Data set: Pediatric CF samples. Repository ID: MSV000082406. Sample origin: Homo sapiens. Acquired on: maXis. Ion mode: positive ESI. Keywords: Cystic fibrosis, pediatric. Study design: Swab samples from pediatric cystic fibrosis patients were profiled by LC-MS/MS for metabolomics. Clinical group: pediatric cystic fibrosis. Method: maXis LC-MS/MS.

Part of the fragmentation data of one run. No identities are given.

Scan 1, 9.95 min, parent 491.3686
peak_mz,Abund [%]
143.106,7
209.117,7
232.106,9
235.132,12
236.134,10
251.126,7
476.347,7
488.409,7
489.339,8
491.369,100

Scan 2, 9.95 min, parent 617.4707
peak_mz,Abund [%]
135.113,13
269.245,10
310.275,11
311.293,9
319.222,50
331.224,9
333.179,9
411.367,11
615.452,77
617.467,100

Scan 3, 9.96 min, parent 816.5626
peak_mz,Abund [%]
157.121,49
175.132,56
186.123,48
233.172,47
621.414,46
679.463,35
813.585,66
814.083,58
814.591,38
816.567,100

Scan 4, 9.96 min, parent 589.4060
peak_mz,Abund [%]
123.112,7
249.105,18
305.133,6
333.167,11
351.708,5
365.132,5
405.374,5
570.468,5
587.426,12
589.406,100

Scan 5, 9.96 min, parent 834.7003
peak_mz,Abund [%]
117.095,11
309.276,100
311.290,13
337.103,16
337.234,10
338.112,24
365.140,16
491.372,20
492.368,12
834.693,36

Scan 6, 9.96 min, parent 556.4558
peak_mz,Abund [%]
111.042,59
127.110,54
148.121,100
176.043,51
181.158,65
213.116,69
255.235,66
280.265,70
553.440,54
554.434,75

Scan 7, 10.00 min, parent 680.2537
peak_mz,Abund [%]
243.094,1
337.104,46
338.108,8
339.110,2
365.135,100
366.139,25
367.144,2
676.534,1
677.459,3
678.474,3

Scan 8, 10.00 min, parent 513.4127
peak_mz,Abund [%]
81.073,6
101.058,4
139.117,6
140.080,4
181.155,4
193.122,7
229.092,4
255.239,5
511.400,13
513.411,100

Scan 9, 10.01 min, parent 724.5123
peak_mz,Abund [%]
99.083,34
117.091,61
175.132,41
233.176,100
291.213,38
337.101,39
389.251,39
505.335,48
721.515,36
721.640,34

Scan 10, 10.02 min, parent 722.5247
peak_mz,Abund [%]
117.091,50
175.133,100
233.174,89
283.264,71
291.217,45
447.295,49
563.376,59
621.419,48
679.463,43
720.638,51

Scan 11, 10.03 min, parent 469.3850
peak_mz,Abund [%]
106.051,7
123.121,8
137.099,7
152.125,8
153.092,7
180.992,12
301.188,7
389.379,6
467.366,12
469.384,100

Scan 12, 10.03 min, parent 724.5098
peak_mz,Abund [%]
115.074,21
117.090,43
157.122,21
175.133,35
233.172,33
291.217,21
447.292,26
679.469,25
721.485,100
722.487,65

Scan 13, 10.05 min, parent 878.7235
peak_mz,Abund [%]
193.124,11
244.159,9
309.277,100
310.280,18
533.383,14
535.386,11
612.422,9
876.616,14
876.700,8
878.728,46

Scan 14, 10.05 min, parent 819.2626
peak_mz,Abund [%]
117.090,55
157.121,74
175.131,100
337.106,66
365.131,56
815.545,60
815.656,53
816.571,68
817.552,43
817.612,51

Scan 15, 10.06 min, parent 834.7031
peak_mz,Abund [%]
309.277,100
310.280,9
337.101,17
338.112,9
365.126,8
521.377,13
521.422,10
537.262,8
832.619,8
834.699,29

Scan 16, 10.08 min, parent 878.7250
peak_mz,Abund [%]
309.278,70
310.285,18
451.353,100
452.355,40
469.363,46
470.366,21
808.591,6
875.618,8
875.676,7
878.723,26

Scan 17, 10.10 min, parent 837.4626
peak_mz,Abund [%]
115.074,12
175.131,15
309.276,95
310.282,21
311.293,19
834.708,12
835.481,25
835.571,17
835.681,11
837.464,100

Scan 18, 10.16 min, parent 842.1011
peak_mz,Abund [%]
117.092,59
233.173,86
244.165,74
273.187,50
291.217,49
365.142,58
621.417,43
838.460,66
839.649,100
842.099,68

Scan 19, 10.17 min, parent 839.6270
peak_mz,Abund [%]
117.091,32
157.122,43
175.132,60
233.172,50
244.165,30
331.227,31
365.138,37
389.254,31
497.317,29
837.458,100

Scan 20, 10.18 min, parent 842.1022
peak_mz,Abund [%]
117.090,73
157.124,52
175.131,98
233.175,100
244.164,46
365.134,40
737.498,53
839.643,52
840.129,45
842.101,62

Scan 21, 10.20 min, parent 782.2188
peak_mz,Abund [%]
117.092,92
157.123,48
175.131,83
233.178,61
337.105,94
365.134,100
447.291,60
465.380,75
621.413,55
779.636,55

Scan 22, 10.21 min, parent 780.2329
peak_mz,Abund [%]
117.091,100
157.122,54
233.172,96
337.104,73
365.137,54
465.383,83
621.425,50
777.550,50
777.622,48
778.647,67

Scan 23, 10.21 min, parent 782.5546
peak_mz,Abund [%]
117.090,55
157.122,80
175.131,55
233.174,100
337.107,62
365.137,42
471.347,49
679.451,40
779.630,42
780.641,40

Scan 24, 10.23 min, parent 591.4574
peak_mz,Abund [%]
108.084,11
177.108,10
181.157,11
195.098,11
333.201,10
335.219,19
380.241,10
589.406,22
589.450,28
591.456,100

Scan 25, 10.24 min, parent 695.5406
peak_mz,Abund [%]
95.085,7
221.117,5
343.280,5
377.327,5
401.266,5
447.285,6
657.443,6
692.525,9
693.524,26
695.541,100

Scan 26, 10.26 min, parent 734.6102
peak_mz,Abund [%]
199.131,19
239.149,40
279.229,30
323.257,34
325.273,30
337.103,100
338.109,24
421.351,23
731.525,20
732.568,20

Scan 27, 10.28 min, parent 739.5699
peak_mz,Abund [%]
239.144,16
260.239,17
325.273,18
337.103,15
421.351,13
430.271,11
481.366,13
736.528,14
737.560,29
739.571,100

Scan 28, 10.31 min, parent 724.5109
peak_mz,Abund [%]
117.091,55
157.123,53
175.133,100
186.123,55
233.173,89
291.217,41
447.297,52
505.334,72
621.420,44
679.457,56

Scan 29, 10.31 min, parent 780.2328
peak_mz,Abund [%]
117.091,100
157.124,39
175.132,78
233.174,43
325.272,44
337.101,59
447.291,60
465.373,42
563.378,44
621.410,46

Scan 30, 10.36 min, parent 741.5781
peak_mz,Abund [%]
133.083,6
151.110,6
309.280,8
337.105,15
401.232,6
454.294,6
738.564,9
739.504,6
739.567,71
741.577,100

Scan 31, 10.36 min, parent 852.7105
peak_mz,Abund [%]
177.108,7
183.210,9
211.130,9
249.144,9
283.263,100
284.268,11
315.293,6
849.585,10
850.690,9
852.704,34

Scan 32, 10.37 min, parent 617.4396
peak_mz,Abund [%]
124.085,8
197.079,4
233.077,5
269.244,6
333.165,17
334.169,8
335.182,5
615.418,15
615.465,6
617.437,100

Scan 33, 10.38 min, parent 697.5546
peak_mz,Abund [%]
133.099,5
262.250,9
311.292,6
387.252,11
413.265,5
415.204,5
630.543,6
695.545,53
695.631,7
697.554,100

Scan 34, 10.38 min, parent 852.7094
peak_mz,Abund [%]
133.087,10
157.103,5
195.116,5
283.261,100
284.266,31
507.398,7
849.489,5
849.690,9
850.701,10
852.714,30

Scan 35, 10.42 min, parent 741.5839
peak_mz,Abund [%]
133.087,7
309.280,18
337.102,8
397.395,6
485.280,5
737.538,5
737.904,5
738.547,7
739.573,37
741.579,100

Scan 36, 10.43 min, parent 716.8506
peak_mz,Abund [%]
99.081,23
117.093,39
175.131,99
233.174,43
283.262,100
291.216,27
541.392,25
621.416,24
713.523,21
714.560,28

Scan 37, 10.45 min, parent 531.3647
peak_mz,Abund [%]
98.983,6
185.152,26
265.225,7
267.158,6
283.265,8
427.302,6
427.389,8
433.346,8
529.389,8
531.363,100

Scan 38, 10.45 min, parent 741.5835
peak_mz,Abund [%]
115.078,9
309.284,8
325.276,7
327.208,7
337.106,15
483.265,6
737.600,9
738.545,11
739.565,47
741.583,100

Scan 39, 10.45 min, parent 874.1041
peak_mz,Abund [%]
175.132,42
244.164,30
273.183,41
331.219,28
505.339,31
679.454,29
737.500,35
871.123,35
871.620,83
874.103,100

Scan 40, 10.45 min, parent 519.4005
peak_mz,Abund [%]
147.121,23
173.102,23
185.157,27
233.116,69
235.133,100
236.139,34
338.113,23
516.371,22
517.397,32
519.403,59

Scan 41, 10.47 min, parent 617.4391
peak_mz,Abund [%]
181.156,8
207.139,8
283.264,9
303.192,10
311.287,13
333.164,36
335.176,11
335.218,10
615.419,25
617.441,100

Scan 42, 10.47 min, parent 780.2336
peak_mz,Abund [%]
115.076,41
117.090,64
157.123,47
175.130,100
233.174,63
325.272,26
465.379,39
467.301,26
505.327,37
778.635,43

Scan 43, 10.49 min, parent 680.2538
peak_mz,Abund [%]
199.167,2
283.259,6
284.269,3
337.102,54
338.105,9
365.136,100
366.138,28
367.150,2
397.273,2
677.488,2

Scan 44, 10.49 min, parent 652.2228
peak_mz,Abund [%]
337.103,100
338.107,19
339.110,2
649.494,3
650.436,1
650.492,1

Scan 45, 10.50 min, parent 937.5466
peak_mz,Abund [%]
266.169,3
307.260,3
325.109,3
470.104,5
496.371,4
526.163,3
582.215,3
935.522,20
935.726,4
937.549,100

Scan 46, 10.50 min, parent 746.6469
peak_mz,Abund [%]
209.155,9
227.176,9
307.257,12
309.277,100
310.280,15
311.291,33
337.105,16
743.571,12
744.524,9
744.573,12

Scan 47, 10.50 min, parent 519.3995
peak_mz,Abund [%]
131.088,13
151.112,15
190.131,15
234.120,16
235.130,100
268.298,26
270.309,18
298.347,15
517.393,36
519.400,45

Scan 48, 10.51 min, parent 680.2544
peak_mz,Abund [%]
199.167,2
283.261,5
284.265,2
337.103,42
338.107,9
339.109,2
365.135,100
366.138,24
367.143,2
677.513,2

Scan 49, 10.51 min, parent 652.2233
peak_mz,Abund [%]
337.104,100
338.107,17
339.108,4
649.486,2
650.467,1

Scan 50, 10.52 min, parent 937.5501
peak_mz,Abund [%]
283.260,3
307.263,10
395.027,5
396.031,3
397.022,3
414.038,3
935.536,37
935.701,6
935.760,3
937.549,100

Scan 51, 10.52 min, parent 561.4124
peak_mz,Abund [%]
149.134,8
167.108,8
227.200,9
255.230,18
277.137,10
281.294,9
310.311,20
559.406,11
559.513,40
561.413,100

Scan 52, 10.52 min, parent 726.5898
peak_mz,Abund [%]
117.091,23
175.130,26
186.123,24
233.174,33
389.252,25
467.307,27
505.327,28
563.378,24
621.417,29
726.592,100

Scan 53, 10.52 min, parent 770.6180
peak_mz,Abund [%]
199.168,11
260.239,11
337.105,20
423.363,9
447.291,9
767.543,11
767.613,14
768.537,11
768.588,10
770.613,100

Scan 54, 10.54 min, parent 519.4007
peak_mz,Abund [%]
147.115,6
207.095,5
233.110,7
235.129,100
236.131,8
256.233,7
298.346,5
516.360,6
517.385,17
519.401,31

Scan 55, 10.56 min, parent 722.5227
peak_mz,Abund [%]
117.090,23
175.131,33
233.173,34
283.263,100
284.266,26
447.289,18
505.332,21
563.377,16
621.413,20
720.634,39

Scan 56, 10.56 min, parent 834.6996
peak_mz,Abund [%]
133.088,5
183.209,9
309.277,100
310.280,20
519.395,9
634.573,6
652.591,6
831.547,5
831.618,5
834.694,40

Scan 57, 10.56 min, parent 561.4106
peak_mz,Abund [%]
227.201,3
255.233,7
262.120,3
275.126,5
276.131,4
277.138,6
559.393,6
559.430,4
559.518,21
561.409,100

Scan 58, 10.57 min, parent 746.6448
peak_mz,Abund [%]
133.087,6
309.277,100
310.281,21
311.292,20
312.299,5
323.260,5
337.102,12
397.387,5
743.580,10
746.646,5

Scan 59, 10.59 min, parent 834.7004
peak_mz,Abund [%]
175.132,6
177.112,6
309.277,100
310.281,24
519.400,6
634.572,11
830.645,7
831.613,9
832.606,6
834.709,20

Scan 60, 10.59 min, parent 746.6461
peak_mz,Abund [%]
227.125,9
309.276,100
310.280,28
311.287,14
312.297,6
397.218,7
743.547,9
743.564,9
744.506,8
744.590,7

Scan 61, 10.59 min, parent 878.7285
peak_mz,Abund [%]
177.118,16
291.209,16
309.277,100
310.286,40
561.410,62
562.413,51
563.418,17
874.598,27
875.093,35
878.721,55

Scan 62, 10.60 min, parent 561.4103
peak_mz,Abund [%]
249.109,2
275.122,5
279.160,2
281.302,3
282.277,2
325.264,2
559.384,3
559.424,5
559.517,14
561.409,100

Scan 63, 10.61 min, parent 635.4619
peak_mz,Abund [%]
199.168,20
211.092,100
283.262,15
365.133,11
617.454,75
618.454,29
633.429,16
633.465,14
633.521,10
635.464,66

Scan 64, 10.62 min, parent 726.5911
peak_mz,Abund [%]
233.175,31
389.247,22
429.274,14
438.281,18
447.287,15
496.831,12
563.371,15
679.453,25
724.589,26
726.591,100

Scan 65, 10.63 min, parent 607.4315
peak_mz,Abund [%]
107.086,13
133.085,15
151.076,15
395.354,13
465.348,15
604.421,16
605.433,29
605.487,15
605.513,20
607.426,100

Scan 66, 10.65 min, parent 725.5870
peak_mz,Abund [%]
117.090,15
175.131,22
215.143,13
233.175,15
447.289,19
505.332,13
621.412,15
679.457,13
723.555,13
725.587,100

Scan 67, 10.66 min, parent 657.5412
peak_mz,Abund [%]
311.297,12
317.167,11
345.237,100
346.241,13
401.231,64
402.234,10
654.536,36
655.449,12
655.530,29
657.541,66

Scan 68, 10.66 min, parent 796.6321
peak_mz,Abund [%]
283.259,10
309.283,13
310.280,15
311.294,17
337.110,11
459.276,12
793.598,15
793.678,12
794.550,11
796.634,100

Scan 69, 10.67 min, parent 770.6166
peak_mz,Abund [%]
133.089,17
199.169,13
233.181,12
283.259,10
285.269,10
293.205,11
766.628,10
767.598,25
768.619,18
770.621,100

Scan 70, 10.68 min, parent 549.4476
peak_mz,Abund [%]
95.053,14
97.025,14
125.127,15
185.151,20
199.171,52
291.192,18
298.347,14
337.098,17
547.422,40
549.443,100

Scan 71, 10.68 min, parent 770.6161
peak_mz,Abund [%]
175.132,12
249.143,17
284.271,11
337.104,25
766.569,16
766.646,12
767.494,12
767.599,28
768.592,14
770.613,100

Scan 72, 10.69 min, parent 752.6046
peak_mz,Abund [%]
219.183,12
311.292,32
312.293,15
340.204,11
619.435,12
629.448,11
683.451,13
749.526,29
750.611,15
752.610,100

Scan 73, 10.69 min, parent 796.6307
peak_mz,Abund [%]
115.077,19
153.090,13
175.133,18
295.233,20
311.290,29
366.133,13
485.298,24
793.614,24
794.594,16
796.634,100

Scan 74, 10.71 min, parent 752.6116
peak_mz,Abund [%]
81.091,7
251.161,8
279.190,7
310.270,7
311.288,15
312.292,20
749.584,8
749.652,12
750.491,8
752.605,100

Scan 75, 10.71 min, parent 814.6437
peak_mz,Abund [%]
175.135,7
337.107,47
499.337,100
500.343,34
533.433,9
634.570,18
652.589,16
811.614,17
812.616,18
814.649,29

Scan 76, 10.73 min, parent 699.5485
peak_mz,Abund [%]
297.176,22
309.278,100
359.217,27
377.231,17
387.249,47
388.250,37
417.223,46
696.564,20
697.560,68
699.552,75

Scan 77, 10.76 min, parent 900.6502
peak_mz,Abund [%]
117.093,100
157.123,69
175.130,89
186.122,40
233.174,73
235.160,31
505.344,41
897.667,71
898.185,41
898.687,94

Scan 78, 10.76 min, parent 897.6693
peak_mz,Abund [%]
175.134,68
177.114,34
215.147,38
233.174,38
291.217,38
795.537,31
894.719,74
895.661,55
895.728,60
897.673,100

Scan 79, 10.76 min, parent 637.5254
peak_mz,Abund [%]
211.092,13
212.099,11
227.198,15
325.200,32
337.105,21
341.200,14
634.473,17
634.523,14
635.430,20
637.534,100

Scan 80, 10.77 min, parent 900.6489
peak_mz,Abund [%]
117.090,33
157.121,40
175.135,61
215.143,40
233.175,37
795.554,26
897.664,54
897.713,32
898.671,43
900.651,100

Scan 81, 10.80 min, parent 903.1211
peak_mz,Abund [%]
175.132,31
233.173,35
244.163,34
447.286,32
679.458,42
899.686,40
900.135,67
900.648,100
901.151,48
903.125,90

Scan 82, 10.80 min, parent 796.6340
peak_mz,Abund [%]
175.129,14
227.199,15
283.264,15
311.285,35
792.600,12
793.551,15
793.609,25
794.539,13
794.622,13
796.640,100

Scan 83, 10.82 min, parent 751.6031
peak_mz,Abund [%]
309.279,18
310.281,26
311.291,19
337.103,9
471.298,7
748.574,7
749.518,11
749.608,9
749.670,6
751.601,100

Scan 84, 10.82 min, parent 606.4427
peak_mz,Abund [%]
175.134,85
233.175,67
366.149,52
389.249,76
395.364,100
447.287,55
505.335,62
563.380,65
603.455,91
604.460,52

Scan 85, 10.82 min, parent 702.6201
peak_mz,Abund [%]
133.088,10
309.277,100
310.281,19
311.295,24
312.301,5
365.134,35
387.249,6
417.227,14
699.542,31
700.554,11

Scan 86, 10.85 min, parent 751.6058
peak_mz,Abund [%]
227.195,7
309.277,12
310.284,14
311.295,24
465.334,8
465.364,7
748.590,8
749.518,5
749.595,7
751.606,100

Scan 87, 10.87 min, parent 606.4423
peak_mz,Abund [%]
233.174,41
318.175,35
319.183,43
389.252,40
447.287,52
505.325,34
506.337,36
563.373,50
603.454,100
604.451,52

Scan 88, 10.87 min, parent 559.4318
peak_mz,Abund [%]
261.142,13
273.151,2
275.161,100
276.164,21
277.171,3
281.298,4
411.376,3
543.417,4
557.407,2
559.431,19

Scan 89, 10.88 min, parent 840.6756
peak_mz,Abund [%]
175.131,8
215.158,6
227.199,100
228.201,7
233.175,7
366.142,5
525.355,5
837.570,6
838.600,5
840.669,52

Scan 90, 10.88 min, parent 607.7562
peak_mz,Abund [%]
117.089,51
175.134,83
233.175,57
244.164,36
291.214,47
389.247,92
447.289,100
505.338,78
563.373,52
605.485,60

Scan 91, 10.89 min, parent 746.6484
peak_mz,Abund [%]
262.249,8
309.277,100
310.278,27
311.288,8
621.407,5
743.513,5
743.543,5
744.553,6
744.838,9
746.656,10

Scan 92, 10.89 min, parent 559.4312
peak_mz,Abund [%]
121.104,2
261.144,7
275.159,100
276.168,13
397.355,3
411.361,4
497.401,3
499.383,3
557.419,7
559.429,20

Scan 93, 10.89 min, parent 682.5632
peak_mz,Abund [%]
337.103,44
338.107,15
339.108,3
365.135,100
366.139,39
367.139,3
401.225,5
679.547,9
680.548,6
682.566,30

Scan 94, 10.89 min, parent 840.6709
peak_mz,Abund [%]
112.124,5
226.948,6
227.199,100
228.205,8
309.281,5
359.279,5
526.356,5
836.650,6
837.648,8
840.670,60

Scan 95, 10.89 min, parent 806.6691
peak_mz,Abund [%]
133.088,9
163.149,11
283.261,54
307.261,100
308.266,16
309.279,15
323.258,40
324.264,8
327.288,9
806.676,10

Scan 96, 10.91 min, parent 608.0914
peak_mz,Abund [%]
117.090,62
175.133,100
227.198,64
447.293,97
505.335,64
563.375,82
605.450,77
606.436,57
606.485,72
606.509,64

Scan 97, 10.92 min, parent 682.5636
peak_mz,Abund [%]
337.104,42
338.106,21
365.134,100
366.138,44
367.142,5
401.227,3
643.430,6
679.548,14
680.553,8
682.561,36

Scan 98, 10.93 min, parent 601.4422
peak_mz,Abund [%]
315.156,4
317.171,72
318.178,14
319.184,17
320.191,3
411.361,100
412.362,35
413.372,4
599.427,5
601.441,26

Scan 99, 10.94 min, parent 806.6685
peak_mz,Abund [%]
133.088,12
283.263,53
307.262,100
308.264,24
309.276,13
323.258,40
803.221,19
803.555,16
803.624,13
804.643,13

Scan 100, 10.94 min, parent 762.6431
peak_mz,Abund [%]
113.133,6
283.261,100
284.266,12
307.260,45
308.262,7
309.271,5
323.256,12
337.106,9
445.232,5
759.569,8
